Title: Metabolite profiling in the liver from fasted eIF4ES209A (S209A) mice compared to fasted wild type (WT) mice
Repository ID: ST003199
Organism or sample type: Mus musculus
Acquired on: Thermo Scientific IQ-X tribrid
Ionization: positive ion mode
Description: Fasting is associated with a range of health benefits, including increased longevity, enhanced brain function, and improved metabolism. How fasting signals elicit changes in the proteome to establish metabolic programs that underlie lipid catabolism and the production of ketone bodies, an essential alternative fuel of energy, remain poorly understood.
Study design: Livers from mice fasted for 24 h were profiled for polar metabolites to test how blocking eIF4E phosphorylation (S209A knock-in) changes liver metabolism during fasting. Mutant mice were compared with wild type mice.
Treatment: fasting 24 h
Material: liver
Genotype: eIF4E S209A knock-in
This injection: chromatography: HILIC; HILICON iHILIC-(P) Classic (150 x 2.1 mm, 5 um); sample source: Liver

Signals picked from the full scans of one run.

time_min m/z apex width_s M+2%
2.10 393.224 8.9e4 9 -
2.10 301.119 8.7e4 6 -
2.10 246.145 7.5e4 6 -
2.10 102.037 7.0e4 9 -
2.10 379.209 5.1e4 7 -
2.10 522.808 4.6e4 6 -
2.10 790.537 4.4e4 37 -
2.10 201.123 4.4e4 6 -
2.10 131.118 4.0e4 111 -
2.10 102.091 3.0e4 77 -
2.12 237.123 2.5e5 6 -
2.12 678.363 2.4e5 9 -
2.12 330.203 2.3e5 10 -
2.12 340.249 2.1e5 7 -
2.12 204.069 2.0e5 9 -
2.12 260.160 1.7e5 6 -
2.12 373.274 1.7e5 6 -
2.12 205.118 1.7e5 6 -
2.12 355.264 1.5e5 6 -
2.12 270.316 1.4e5 6 -
2.12 460.379 1.2e5 15 -
2.12 164.038 1.1e5 11 -
2.12 582.304 1.0e5 9 -
2.12 250.155 7.7e4 10 -
2.12 466.317 7.3e4 6 -
2.12 288.253 6.2e4 31 -
2.12 385.343 5.9e4 7 -
2.12 228.123 5.6e4 10 -
2.12 166.086 4.7e4 15 -
2.12 113.107 4.5e4 17 -
2.12 464.249 4.1e4 6 -
2.12 360.192 3.7e4 7 -
2.12 110.060 3.4e4 116 -
2.12 137.071 3.3e4 18 -
2.12 366.211 3.1e4 20 -
2.12 157.133 2.7e4 72 -
2.15 223.108 2.9e5 4 -
2.15 235.129 2.9e5 6 -
2.15 132.102 2.9e5 12 -
2.15 216.123 2.8e5 6 -
2.15 422.239 2.5e5 7 -
2.15 430.317 1.9e5 6 -
2.15 261.144 1.8e5 6 -
2.15 203.048 1.8e5 4 -
2.15 198.112 1.6e5 6 -
2.15 387.202 1.5e5 6 -
2.15 191.103 1.4e5 4 -
2.15 432.384 1.4e5 6 -
2.15 275.106 1.2e5 7 -
2.15 225.134 7.4e4 12 -
2.15 213.113 5.8e4 12 -
2.15 433.332 5.1e4 12 -
2.15 245.150 5.1e4 8 -
2.15 122.027 4.3e4 7 -
2.15 167.107 3.9e4 9 -
2.15 162.076 3.9e4 20 -
2.17 267.134 3.6e5 6 -
2.17 312.217 2.9e5 4 -
2.17 353.220 2.3e5 12 -
2.17 549.321 2.0e5 6 -
2.17 308.091 2.0e5 8 -
2.17 169.134 1.9e5 9 -
2.17 294.155 1.8e5 4 -
2.17 302.233 1.7e5 4 -
2.17 600.374 1.7e5 6 -
2.17 172.097 1.7e5 6 -
2.17 498.325 1.7e5 4 -
2.17 144.065 1.6e5 6 -
2.17 206.048 1.4e5 4 -
2.17 326.208 1.4e5 8 -
2.17 327.101 1.3e5 4 -
2.17 514.284 1.3e5 6 -
2.17 548.317 1.3e5 8 -
2.17 602.389 1.2e5 4 -
2.17 380.257 1.2e5 6 -
2.17 210.079 1.2e5 6 -
2.17 120.081 1.2e5 8 -
2.17 100.076 1.1e5 18 -
2.17 231.123 1.1e5 15 -
2.17 184.133 1.1e5 8 -
2.17 231.134 8.6e4 7 -
2.17 146.081 7.6e4 17 -
2.17 303.233 7.4e4 6 -
2.17 188.074 7.4e4 8 -
2.17 242.139 7.0e4 8 -
2.17 206.085 6.4e4 6 -
2.17 130.050 6.4e4 14 -
2.17 244.154 6.2e4 13 -
2.17 231.170 6.1e4 8 -
2.17 147.055 5.1e4 11 -
2.17 462.395 5.0e4 23 -
2.17 272.160 4.8e4 4 -
2.17 227.139 4.4e4 12 -
2.17 248.212 4.3e4 22 -
2.17 242.284 3.0e4 23 -
2.20 170.118 2.8e5 6 -
2.20 206.140 2.7e5 20 -
2.20 112.050 2.4e5 12 -
2.20 214.107 2.1e5 6 -
2.20 257.157 1.8e5 6 -
2.20 402.285 1.3e5 5 -
2.20 578.317 1.3e5 5 -
2.20 286.176 1.0e5 6 -
2.20 248.164 1.0e5 9 -
2.20 357.214 8.7e4 6 -
2.20 188.128 8.6e4 5 -
2.20 577.281 6.6e4 8 -
2.20 212.106 5.0e4 15 -
2.20 249.115 4.8e4 6 -
2.22 256.075 1.4e5 16 -
2.22 288.193 1.3e5 20 -
2.22 294.145 8.3e4 8 -
2.22 204.123 7.5e4 11 -
2.22 183.113 6.0e4 11 -
2.22 356.244 3.6e4 6 -
2.25 125.071 3.4e5 21 -
2.27 122.081 3.6e5 21 -
2.27 95.060 2.4e5 21 -
2.27 189.114 1.7e5 37 -
2.27 286.201 1.4e5 20 -
2.27 118.086 1.2e5 12 -
2.27 212.083 5.9e4 15 -
2.27 120.048 3.7e4 6 -
2.27 279.159 3.2e4 22 -
2.27 215.094 3.1e4 12 -
2.27 127.050 3.1e4 12 -
2.27 106.086 2.4e4 13 -
2.30 127.073 2.8e4 9 -
2.33 613.282 2.0e5 16 11
2.33 86.060 1.1e5 29 -
2.33 212.107 6.4e4 13 -
2.33 123.079 6.0e4 23 -
2.33 181.097 3.9e4 20 -
2.33 89.071 2.6e4 97 -
2.33 129.102 2.6e4 6 -
2.33 796.525 2.4e4 6 -
2.33 325.213 2.4e4 14 -
2.33 252.049 2.4e4 9 -
2.35 102.055 3.2e5 11 -
2.35 274.201 1.1e5 17 -
2.35 234.918 2.4e4 11 -
2.38 172.153 9.8e4 171 -
2.41 134.060 7.1e4 8 -
2.41 221.113 2.8e4 8 -
2.43 101.071 3.8e5 37 -
2.43 332.243 3.5e5 16 -
2.43 74.096 3.1e5 180 -
2.43 191.103 1.6e5 14 -
2.43 188.067 6.3e4 11 -
2.43 123.042 5.9e4 14 -
2.43 123.045 5.3e4 12 -
2.43 173.092 5.2e4 16 -
2.43 147.984 3.9e4 23 -
2.43 123.035 3.6e4 11 -
2.43 78.034 3.2e4 8 -
2.43 318.167 3.0e4 16 -
2.43 172.110 2.9e4 11 -
2.43 106.029 2.8e4 8 -
2.46 123.062 3.1e5 11 -
2.46 95.060 2.4e5 8 -
2.46 123.065 1.4e5 8 -
2.46 96.044 1.3e5 11 -
2.46 79.042 1.0e5 9 -
2.46 123.415 6.7e4 8 -
2.46 158.096 6.6e4 84 -
2.46 159.149 4.8e4 43 -
2.46 336.193 3.2e4 28 -
2.46 214.253 3.2e4 27 -
2.46 209.165 3.1e4 128 -
2.46 177.087 3.1e4 12 -
2.46 94.065 3.1e4 91 -
2.46 210.899 2.9e4 23 -
2.46 141.102 2.5e4 36 -
2.48 80.049 2.9e5 11 -
2.48 604.327 2.0e5 25 -
2.48 202.180 1.4e5 143 -
2.48 72.081 1.1e5 39 -
2.48 158.154 6.1e4 142 -
2.48 98.060 4.2e4 22 -
2.48 119.061 3.6e4 9 -
2.48 213.093 3.6e4 9 -
2.48 309.218 3.3e4 20 -
2.48 239.149 2.9e4 19 -
2.48 274.024 2.8e4 8 -
2.48 84.081 2.4e4 42 -
2.51 509.185 2.4e5 16 -
2.51 304.158 1.3e5 12 -
2.51 123.067 1.1e5 6 -
2.51 186.124 9.4e4 176 -
2.51 97.040 8.2e4 12 -
2.51 84.044 7.8e4 16 -
2.51 283.075 6.3e4 11 -
2.51 163.133 4.7e4 34 -
2.51 249.116 2.9e4 8 -
2.51 242.175 2.9e4 17 -
2.56 121.040 3.8e5 12 -
2.56 150.058 1.7e5 17 -
2.56 136.039 4.6e4 8 -
2.59 154.050 3.6e5 11 -
2.59 154.086 2.2e5 11 -
